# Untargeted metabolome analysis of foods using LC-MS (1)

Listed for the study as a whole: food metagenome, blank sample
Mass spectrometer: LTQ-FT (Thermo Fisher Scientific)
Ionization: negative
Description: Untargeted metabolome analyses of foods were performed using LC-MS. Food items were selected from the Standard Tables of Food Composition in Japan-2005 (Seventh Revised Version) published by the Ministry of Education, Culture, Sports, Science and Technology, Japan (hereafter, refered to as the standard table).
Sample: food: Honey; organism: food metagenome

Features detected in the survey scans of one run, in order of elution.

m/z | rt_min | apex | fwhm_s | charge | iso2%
412.027 | 22.13 | 1.1e4 | 205 | - | -
1104.833 | 22.13 | 8.8e3 | 20 | - | -
295.101 | 22.13 | 6.3e3 | 25 | - | -
690.513 | 22.20 | 1.9e4 | 14 | - | -
221.066 | 22.20 | 6.9e3 | 11 | - | -
226.064 | 22.24 | 2.2e4 | 11 | - | -
161.044 | 22.24 | 1.1e4 | 25 | - | -
374.142 | 22.24 | 6.0e3 | 25 | - | -
383.074 | 22.28 | 1.0e4 | 27 | - | -
424.964 | 22.32 | 1.0e4 | 20 | - | -
394.610 | 22.32 | 1.0e4 | 20 | - | -
226.064 | 22.35 | 2.4e4 | 20 | 1 | -
690.559 | 22.35 | 2.1e4 | 11 | - | -
613.840 | 22.35 | 2.0e4 | 9 | - | -
613.829 | 22.35 | 1.8e4 | 20 | - | -
789.207 | 22.35 | 1.4e4 | 20 | - | -
552.448 | 22.35 | 1.2e4 | 20 | - | -
552.460 | 22.35 | 1.2e4 | 9 | - | -
394.616 | 22.35 | 9.0e3 | 9 | - | -
253.054 | 22.35 | 8.5e3 | 16 | - | -
342.109 | 22.39 | 6.5e3 | 127 | - | -
394.601 | 22.43 | 7.4e3 | 16 | - | -
223.044 | 22.43 | 7.3e3 | 20 | - | -
207.050 | 22.46 | 7.5e3 | 103 | - | -
253.055 | 22.50 | 6.8e3 | 45 | - | -
690.543 | 22.58 | 2.0e4 | 50 | - | -
161.044 | 22.58 | 1.4e4 | 45 | - | -
552.438 | 22.58 | 1.4e4 | 38 | - | -
424.943 | 22.58 | 9.4e3 | 39 | - | -
502.213 | 22.58 | 8.6e3 | 49 | - | -
520.460 | 22.58 | 6.5e3 | 274 | - | -
471.167 | 22.61 | 8.5e3 | 21 | - | -
797.279 | 22.69 | 7.8e3 | 16 | - | -
473.146 | 22.69 | 6.0e3 | 18 | - | -
455.172 | 22.73 | 3.7e4 | 18 | 1 | -
613.796 | 22.73 | 2.2e4 | 23 | - | -
789.158 | 22.73 | 1.5e4 | 21 | - | -
552.419 | 22.73 | 1.4e4 | 23 | - | -
459.167 | 22.73 | 9.9e3 | 16 | - | -
920.675 | 22.73 | 6.7e3 | 23 | - | -
394.588 | 22.77 | 1.2e4 | 16 | - | -
502.201 | 22.77 | 7.4e3 | 29 | - | -
613.816 | 22.80 | 2.0e4 | 23 | - | -
920.713 | 22.80 | 8.5e3 | 39 | - | -
226.064 | 22.84 | 2.6e4 | 34 | - | -
255.071 | 22.84 | 1.2e4 | 23 | - | -
1380.997 | 22.84 | 1.1e4 | 36 | - | -
394.592 | 22.84 | 9.1e3 | 39 | - | -
161.045 | 22.84 | 7.3e3 | 45 | - | -
253.055 | 22.88 | 6.6e3 | 50 | - | -
471.130 | 22.88 | 6.0e3 | 20 | - | -
690.529 | 22.92 | 1.8e4 | 50 | - | -
613.807 | 22.92 | 1.7e4 | 16 | - | -
502.216 | 22.96 | 6.8e3 | 14 | - | -
625.175 | 22.99 | 1.3e4 | 18 | - | -
283.066 | 22.99 | 8.0e3 | 18 | - | -
267.070 | 23.11 | 7.9e3 | 25 | - | -
333.080 | 23.15 | 1.3e4 | 155 | - | -
161.044 | 23.15 | 1.1e4 | 21 | - | -
690.548 | 23.19 | 2.0e4 | 9 | - | -
552.445 | 23.19 | 1.3e4 | 18 | - | -
424.957 | 23.19 | 1.1e4 | 23 | - | -
502.220 | 23.19 | 7.7e3 | 50 | - | -
287.075 | 23.19 | 6.1e3 | 50 | - | -
690.555 | 23.26 | 2.0e4 | 7 | - | -
613.831 | 23.26 | 2.0e4 | 14 | - | -
484.162 | 23.26 | 1.7e4 | 21 | - | -
789.202 | 23.26 | 1.4e4 | 23 | - | -
552.450 | 23.26 | 1.3e4 | 21 | - | -
920.726 | 23.26 | 7.8e3 | 16 | - | -
502.228 | 23.26 | 7.6e3 | 21 | - | -
424.964 | 23.30 | 1.2e4 | 11 | - | -
180.058 | 23.30 | 1.1e4 | 66 | - | -
460.376 | 23.30 | 8.8e3 | 21 | - | -
226.064 | 23.38 | 2.2e4 | 39 | - | -
225.058 | 23.38 | 1.7e4 | 18 | - | -
322.112 | 23.38 | 1.2e4 | 21 | - | -
255.070 | 23.38 | 8.9e3 | 30 | - | -
483.130 | 23.38 | 7.7e3 | 32 | - | -
555.176 | 23.42 | 4.5e4 | 18 | 1 | -
690.513 | 23.42 | 1.8e4 | 9 | - | -
789.152 | 23.42 | 1.4e4 | 9 | - | -
552.411 | 23.42 | 1.3e4 | 16 | - | -
424.937 | 23.42 | 1.0e4 | 16 | - | -
509.172 | 23.45 | 3.1e4 | 18 | 1 | -
424.950 | 23.45 | 1.1e4 | 14 | - | -
618.338 | 23.45 | 1.0e4 | 20 | 1 | -
851.277 | 23.45 | 6.9e3 | 27 | 1 | -
161.044 | 23.49 | 1.1e4 | 32 | - | -
456.289 | 23.53 | 1.1e4 | 18 | - | -
613.821 | 23.57 | 1.9e4 | 28 | - | -
789.188 | 23.57 | 1.6e4 | 100 | - | -
552.440 | 23.61 | 1.3e4 | 28 | - | -
397.095 | 23.61 | 1.2e4 | 9 | - | -
305.085 | 23.61 | 1.1e4 | 27 | - | -
1104.844 | 23.61 | 7.4e3 | 25 | - | -
460.369 | 23.61 | 7.1e3 | 50 | - | -
613.832 | 23.64 | 1.9e4 | 21 | - | -
552.448 | 23.64 | 1.2e4 | 23 | - | -
394.610 | 23.64 | 1.1e4 | 9 | - | -
424.961 | 23.64 | 9.9e3 | 16 | - | -
502.230 | 23.64 | 6.5e3 | 14 | - | -
255.070 | 23.68 | 1.1e4 | 42 | - | -
690.529 | 23.72 | 1.8e4 | 16 | - | -
650.220 | 23.76 | 2.2e4 | 85 | 1 | -
489.175 | 23.80 | 1.5e4 | 55 | - | -
1381.029 | 23.80 | 8.8e3 | 35 | - | -
485.146 | 23.80 | 7.6e3 | 126 | - | -
459.167 | 23.80 | 7.2e3 | 21 | - | -
226.064 | 23.87 | 2.1e4 | 34 | - | -
613.803 | 23.99 | 2.0e4 | 16 | - | -
690.529 | 23.99 | 2.0e4 | 18 | - | -
552.428 | 23.99 | 1.4e4 | 53 | - | -
394.596 | 23.99 | 1.1e4 | 30 | - | -
460.361 | 23.99 | 7.7e3 | 46 | - | -
750.981 | 23.99 | 6.4e3 | 367 | - | -
207.050 | 24.03 | 8.5e3 | 64 | - | -
789.176 | 24.06 | 1.4e4 | 18 | - | -
1381.014 | 24.06 | 1.0e4 | 67 | - | -
1104.830 | 24.06 | 8.1e3 | 62 | - | -
161.044 | 24.14 | 1.0e4 | 14 | - | -
530.140 | 24.14 | 1.0e4 | 80 | - | -
331.064 | 24.14 | 7.2e3 | 23 | - | -
226.064 | 24.18 | 1.7e4 | 23 | - | -
613.839 | 24.18 | 1.3e4 | 18 | - | -
552.456 | 24.18 | 9.2e3 | 18 | - | -
613.789 | 24.22 | 1.7e4 | 20 | - | -
552.414 | 24.22 | 1.2e4 | 32 | - | -
545.192 | 24.22 | 1.2e4 | 44 | - | -
365.132 | 24.22 | 9.9e3 | 48 | 1 | -
1380.970 | 24.22 | 9.1e3 | 21 | - | -
460.348 | 24.22 | 6.8e3 | 28 | - | -
920.670 | 24.22 | 6.7e3 | 23 | - | -
267.070 | 24.25 | 7.8e3 | 133 | - | -
690.511 | 24.29 | 1.8e4 | 25 | - | -
613.793 | 24.29 | 1.7e4 | 16 | - | -
789.150 | 24.29 | 1.4e4 | 25 | - | -
394.586 | 24.29 | 1.1e4 | 28 | - | -
424.939 | 24.29 | 9.8e3 | 28 | - | -
552.431 | 24.33 | 1.3e4 | 32 | - | -
161.044 | 24.37 | 9.4e3 | 23 | - | -
394.603 | 24.37 | 8.2e3 | 25 | - | -
539.119 | 24.41 | 1.1e4 | 16 | - | -
690.536 | 24.45 | 2.0e4 | 32 | - | -
613.812 | 24.45 | 1.9e4 | 37 | - | -
820.236 | 24.45 | 1.9e4 | 16 | 1 | -
789.180 | 24.45 | 1.4e4 | 25 | - | -
207.050 | 24.45 | 8.5e3 | 28 | - | -
920.701 | 24.45 | 8.4e3 | 51 | - | -
460.368 | 24.45 | 7.5e3 | 14 | - | -
255.071 | 24.45 | 7.2e3 | 23 | - | -
552.442 | 24.53 | 1.2e4 | 28 | - | -
655.163 | 24.53 | 8.4e3 | 18 | - | -
424.952 | 24.56 | 1.0e4 | 37 | - | -
394.599 | 24.56 | 9.7e3 | 23 | - | -
460.363 | 24.56 | 8.0e3 | 25 | - | -
1048.260 | 24.56 | 8.0e3 | 36 | 1 | -
502.215 | 24.56 | 7.3e3 | 21 | - | -
613.826 | 24.64 | 1.8e4 | 16 | - | -
690.552 | 24.64 | 1.7e4 | 14 | - | -
789.198 | 24.64 | 1.2e4 | 11 | - | -
504.166 | 24.64 | 7.9e3 | 28 | - | -
920.724 | 24.64 | 7.0e3 | 14 | - | -
502.223 | 24.64 | 6.2e3 | 35 | - | -
508.186 | 24.64 | 6.0e3 | 59 | - | -
678.207 | 24.68 | 6.9e3 | 25 | - | -
632.211 | 24.68 | 6.3e3 | 43 | - | -
1034.284 | 24.72 | 8.5e3 | 32 | 1 | -
255.071 | 24.80 | 8.2e3 | 38 | - | -
613.782 | 24.83 | 1.8e4 | 14 | - | -
552.404 | 24.83 | 1.1e4 | 22 | - | -
394.579 | 24.83 | 9.2e3 | 29 | - | -
504.166 | 24.83 | 7.6e3 | 20 | - | -
460.340 | 24.83 | 6.9e3 | 18 | - | -
690.498 | 24.87 | 1.7e4 | 30 | - | -
424.930 | 24.87 | 9.0e3 | 22 | - | -
424.941 | 24.87 | 6.1e3 | 19 | - | -
690.524 | 24.91 | 1.6e4 | 11 | - | -
305.085 | 24.91 | 1.2e4 | 303 | - | -
789.165 | 24.91 | 1.1e4 | 19 | - | -
854.304 | 24.91 | 6.7e3 | 27 | 1 | -
992.325 | 24.95 | 1.0e4 | 34 | 1 | -
815.294 | 24.98 | 4.8e4 | 31 | 1 | 9
527.182 | 24.98 | 3.4e4 | 20 | 1 | -
977.341 | 24.98 | 1.4e4 | 25 | 1 | -
297.080 | 24.98 | 1.0e4 | 255 | - | -
690.509 | 25.01 | 1.6e4 | 11 | - | -
613.789 | 25.01 | 1.5e4 | 11 | - | -
707.241 | 25.01 | 1.4e4 | 18 | 1 | -
789.148 | 25.01 | 1.2e4 | 11 | - | -
552.413 | 25.01 | 1.1e4 | 11 | - | -
394.586 | 25.01 | 1.0e4 | 11 | - | -
424.936 | 25.01 | 8.7e3 | 54 | - | -
920.665 | 25.01 | 7.0e3 | 30 | - | -
460.348 | 25.01 | 6.9e3 | 45 | - | -
502.197 | 25.01 | 6.1e3 | 11 | - | -
868.203 | 25.13 | 8.9e3 | 31 | 1 | -
308.111 | 25.13 | 7.2e3 | 38 | - | -
303.070 | 25.17 | 9.6e3 | 22 | - | -
483.130 | 25.17 | 6.8e3 | 29 | - | -
161.044 | 25.21 | 8.8e3 | 83 | - | -
789.157 | 25.28 | 1.2e4 | 27 | - | -
485.146 | 25.32 | 9.3e3 | 45 | - | -
344.132 | 25.36 | 1.8e4 | 41 | 1 | -
287.075 | 25.36 | 7.8e3 | 100 | - | -
1048.260 | 25.36 | 6.6e3 | 20 | - | -
324.099 | 25.39 | 8.2e3 | 142 | - | -
403.132 | 25.39 | 7.2e3 | 20 | - | -
583.191 | 25.47 | 8.1e3 | 23 | - | -
421.142 | 25.58 | 6.7e3 | 28 | - | -
731.266 | 25.66 | 3.8e4 | 16 | 1 | 11
707.241 | 25.66 | 2.2e4 | 21 | 1 | -
789.140 | 25.66 | 1.4e4 | 16 | - | -
854.303 | 25.66 | 1.3e4 | 16 | 1 | -
507.166 | 25.66 | 8.1e3 | 23 | 1 | -
1073.294 | 25.66 | 7.9e3 | 23 | 1 | -
255.071 | 25.66 | 6.7e3 | 58 | - | -
788.284 | 25.66 | 6.2e3 | 19 | - | -
352.093 | 25.66 | 6.0e3 | 44 | - | -
690.555 | 25.70 | 2.1e4 | 16 | - | -
411.137 | 25.70 | 1.5e4 | 19 | 1 | -
405.121 | 25.70 | 1.3e4 | 120 | - | -
869.288 | 25.70 | 8.2e3 | 16 | - | -
746.174 | 25.70 | 7.7e3 | 26 | 1 | -
236.092 | 25.74 | 2.7e4 | 16 | - | -
333.080 | 25.74 | 1.9e4 | 235 | - | -
520.335 | 25.74 | 6.3e3 | 447 | - | -
613.817 | 25.82 | 1.8e4 | 21 | - | -
614.201 | 25.82 | 1.4e4 | 30 | 1 | -
613.835 | 25.82 | 9.6e3 | 14 | - | -
496.141 | 25.85 | 1.6e4 | 26 | 1 | -
830.277 | 25.89 | 4.0e4 | 108 | - | -
236.092 | 25.89 | 3.3e4 | 12 | 1 | -
690.528 | 25.89 | 2.2e4 | 49 | - | -
424.949 | 25.89 | 1.2e4 | 55 | - | -
394.593 | 25.89 | 1.2e4 | 49 | - | -
225.058 | 25.89 | 1.1e4 | 30 | - | -
1104.827 | 25.89 | 8.8e3 | 55 | - | -
1035.288 | 25.93 | 1.6e4 | 37 | 1 | -
789.181 | 25.93 | 1.4e4 | 19 | - | -
675.228 | 25.93 | 7.5e3 | 37 | - | -
164.071 | 25.93 | 7.4e3 | 30 | - | -
677.204 | 25.97 | 3.3e4 | 47 | - | -
504.167 | 25.97 | 1.8e4 | 47 | 1 | 52
506.174 | 25.97 | 1.6e4 | 47 | 1 | -
650.221 | 25.97 | 1.6e4 | 49 | 1 | -
424.954 | 25.97 | 1.0e4 | 30 | - | -
1033.276 | 25.97 | 1.0e4 | 33 | - | -
394.600 | 25.97 | 9.2e3 | 23 | - | -
691.202 | 25.97 | 7.3e3 | 40 | 1 | -
502.197 | 26.01 | 6.4e3 | 49 | - | -
1034.284 | 26.05 | 2.8e4 | 35 | - | -
831.281 | 26.05 | 1.5e4 | 115 | - | -
559.092 | 26.05 | 9.3e3 | 51 | 1 | -
1004.325 | 26.05 | 9.3e3 | 37 | 1 | -
920.682 | 26.05 | 7.4e3 | 42 | - | -
697.210 | 26.09 | 8.1e3 | 47 | - | -
690.515 | 26.13 | 2.0e4 | 40 | - | -
613.796 | 26.13 | 2.0e4 | 21 | - | -
678.208 | 26.13 | 1.1e4 | 49 | 1 | -
789.155 | 26.17 | 1.4e4 | 31 | - | -
708.168 | 26.17 | 9.3e3 | 40 | - | -
424.942 | 26.17 | 8.7e3 | 94 | - | -
394.583 | 26.17 | 8.6e3 | 24 | - | -
568.208 | 26.17 | 6.9e3 | 19 | - | -
552.410 | 26.21 | 1.1e4 | 24 | - | -
690.497 | 26.32 | 1.9e4 | 12 | - | -
613.784 | 26.32 | 1.8e4 | 14 | - | -
789.136 | 26.32 | 1.5e4 | 21 | - | -
552.402 | 26.32 | 1.2e4 | 19 | - | -
424.929 | 26.32 | 1.0e4 | 19 | - | -
394.576 | 26.32 | 9.7e3 | 14 | - | -
502.190 | 26.32 | 7.7e3 | 19 | - | -
545.116 | 26.36 | 1.2e4 | 31 | - | -
424.934 | 26.36 | 9.0e3 | 21 | - | -
460.343 | 26.36 | 6.8e3 | 21 | - | -
161.044 | 26.40 | 8.5e3 | 31 | - | -
680.230 | 26.40 | 6.6e3 | 26 | - | -
502.205 | 26.40 | 6.6e3 | 31 | - | -
429.071 | 26.44 | 2.1e4 | 33 | - | -
1048.261 | 26.44 | 8.7e3 | 33 | 1 | -
548.142 | 26.44 | 6.8e3 | 24 | - | -
518.182 | 26.44 | 6.4e3 | 26 | 1 | -
845.303 | 26.44 | 6.0e3 | 19 | 1 | -
527.182 | 26.48 | 1.1e4 | 19 | - | -
564.186 | 26.52 | 2.9e4 | 26 | 1 | -
424.951 | 26.52 | 1.1e4 | 14 | - | -
712.208 | 26.52 | 1.0e4 | 21 | 1 | -
359.116 | 26.52 | 8.5e3 | 35 | - | -
515.155 | 26.52 | 7.1e3 | 26 | - | -
445.115 | 26.52 | 6.3e3 | 31 | - | -
613.816 | 26.56 | 1.8e4 | 14 | - | -
690.540 | 26.56 | 1.7e4 | 14 | - | -
789.184 | 26.56 | 1.3e4 | 14 | - | -
552.435 | 26.56 | 1.2e4 | 17 | - | -
502.213 | 26.56 | 6.1e3 | 14 | - | -
683.256 | 26.60 | 2.7e4 | 24 | 1 | -
394.601 | 26.60 | 8.5e3 | 7 | - | -
920.711 | 26.60 | 7.0e3 | 24 | - | -
225.058 | 26.64 | 1.0e4 | 36 | - | -
1381.031 | 26.64 | 7.5e3 | 17 | - | -
613.828 | 26.68 | 1.7e4 | 9 | - | -
789.202 | 26.68 | 1.2e4 | 12 | - | -
552.448 | 26.68 | 1.1e4 | 7 | - | -
424.962 | 26.68 | 1.1e4 | 12 | - | -
161.045 | 26.72 | 7.5e3 | 7 | - | -
552.440 | 26.80 | 8.3e3 | 17 | - | -
613.796 | 26.84 | 1.4e4 | 40 | - | -
207.050 | 26.84 | 6.8e3 | 106 | - | -
380.153 | 26.88 | 1.2e4 | 31 | 1 | -
552.418 | 26.88 | 9.3e3 | 19 | - | -
161.044 | 26.88 | 7.9e3 | 16 | - | -
424.939 | 26.88 | 7.8e3 | 19 | - | -
1380.982 | 26.88 | 7.0e3 | 31 | - | -
394.591 | 26.92 | 5.9e3 | 21 | - | -
690.531 | 26.96 | 1.4e4 | 28 | - | -
613.808 | 26.96 | 1.4e4 | 16 | - | -
573.232 | 26.99 | 1.8e4 | 23 | 1 | -
424.951 | 27.03 | 7.0e3 | 28 | - | -
613.819 | 27.11 | 1.2e4 | 7 | - | -
424.954 | 27.11 | 7.4e3 | 23 | - | -
359.116 | 27.11 | 7.3e3 | 57 | - | -
394.602 | 27.15 | 7.2e3 | 26 | - | -
180.058 | 27.15 | 6.1e3 | 49 | - | -
180.059 | 27.23 | 6.3e3 | 42 | - | -
690.518 | 27.27 | 1.4e4 | 35 | - | -
920.680 | 27.27 | 6.2e3 | 31 | - | -
161.044 | 27.31 | 8.7e3 | 29 | - | -
333.080 | 27.35 | 1.6e4 | 375 | - | -
527.182 | 27.39 | 1.2e4 | 22 | 1 | -
613.809 | 27.39 | 1.1e4 | 17 | - | -
789.171 | 27.39 | 8.9e3 | 29 | - | -
424.962 | 27.51 | 6.0e3 | 10 | - | -
613.834 | 27.55 | 1.2e4 | 14 | - | -
789.212 | 27.55 | 8.1e3 | 14 | - | -
388.114 | 27.63 | 7.4e3 | 107 | - | -
690.507 | 27.67 | 1.1e4 | 10 | - | -
552.414 | 27.67 | 6.6e3 | 17 | - | -
424.955 | 27.75 | 7.4e3 | 14 | - | -
394.601 | 27.75 | 7.1e3 | 12 | - | -
411.183 | 27.87 | 2.7e4 | 33 | 1 | -
623.210 | 27.87 | 1.5e4 | 14 | 1 | -
669.214 | 27.87 | 8.9e3 | 21 | 1 | -
690.559 | 27.90 | 1.3e4 | 16 | - | -
161.044 | 27.90 | 7.5e3 | 14 | - | -
424.965 | 27.90 | 7.3e3 | 16 | - | -
552.448 | 27.94 | 1.1e4 | 21 | - | -
1381.031 | 27.94 | 6.9e3 | 69 | - | -
920.715 | 27.94 | 6.0e3 | 35 | - | -
613.820 | 27.98 | 1.6e4 | 40 | - | -
690.544 | 27.98 | 1.5e4 | 45 | - | -
789.190 | 27.98 | 1.1e4 | 28 | - | -
394.604 | 27.98 | 8.8e3 | 31 | - | -
424.957 | 27.98 | 8.6e3 | 55 | - | -
460.370 | 27.98 | 6.4e3 | 35 | - | -
560.212 | 28.06 | 2.3e4 | 24 | 1 | -
218.102 | 28.06 | 1.1e4 | 14 | - | -
394.600 | 28.06 | 7.1e3 | 19 | - | -
398.163 | 28.10 | 2.3e4 | 24 | 1 | -
552.439 | 28.10 | 8.8e3 | 35 | - | -
218.102 | 28.14 | 1.1e4 | 12 | - | -
613.795 | 28.18 | 1.2e4 | 24 | - | -
1109.351 | 28.18 | 8.2e3 | 17 | 1 | -
613.838 | 28.30 | 1.2e4 | 10 | - | -
382.097 | 28.30 | 6.6e3 | 19 | - | -
305.085 | 28.34 | 9.3e3 | 67 | 1 | -
161.044 | 28.34 | 7.9e3 | 36 | - | -
613.788 | 28.34 | 7.3e3 | 19 | - | -
552.442 | 28.42 | 7.1e3 | 14 | - | -
690.528 | 28.50 | 1.3e4 | 26 | - | -
1381.005 | 28.50 | 7.1e3 | 19 | - | -
613.805 | 28.54 | 1.2e4 | 36 | - | -
789.170 | 28.54 | 8.5e3 | 26 | - | -
161.044 | 28.54 | 8.1e3 | 31 | - | -
394.604 | 28.54 | 7.4e3 | 24 | - | -
573.233 | 28.62 | 1.4e4 | 38 | 1 | -
690.519 | 28.62 | 1.4e4 | 36 | - | -
552.426 | 28.62 | 8.2e3 | 43 | - | -
394.594 | 28.62 | 6.1e3 | 55 | - | -
613.827 | 28.66 | 6.5e3 | 17 | - | -
405.121 | 28.70 | 6.4e3 | 31 | - | -
424.938 | 28.74 | 7.0e3 | 19 | - | -
460.350 | 28.74 | 6.0e3 | 70 | - | -
507.202 | 28.78 | 1.5e4 | 22 | 1 | -
226.063 | 28.78 | 9.4e3 | 19 | - | -
397.095 | 28.78 | 8.3e3 | 115 | - | -
287.075 | 28.78 | 6.7e3 | 295 | - | -
297.080 | 28.78 | 6.3e3 | 184 | - | -
226.063 | 28.86 | 1.2e4 | 41 | - | -
645.179 | 28.86 | 8.7e3 | 24 | - | -
831.261 | 28.86 | 7.9e3 | 22 | 1 | -
785.258 | 28.86 | 6.3e3 | 26 | - | -
321.080 | 28.90 | 1.6e4 | 26 | - | -
613.783 | 28.90 | 1.4e4 | 14 | - | -
690.501 | 28.90 | 1.3e4 | 17 | - | -
483.130 | 28.90 | 1.3e4 | 29 | 1 | -
315.070 | 28.90 | 7.6e3 | 19 | - | -
394.581 | 28.90 | 7.3e3 | 17 | - | -
424.930 | 28.90 | 6.9e3 | 19 | - | -
947.305 | 28.94 | 8.8e3 | 14 | 1 | -
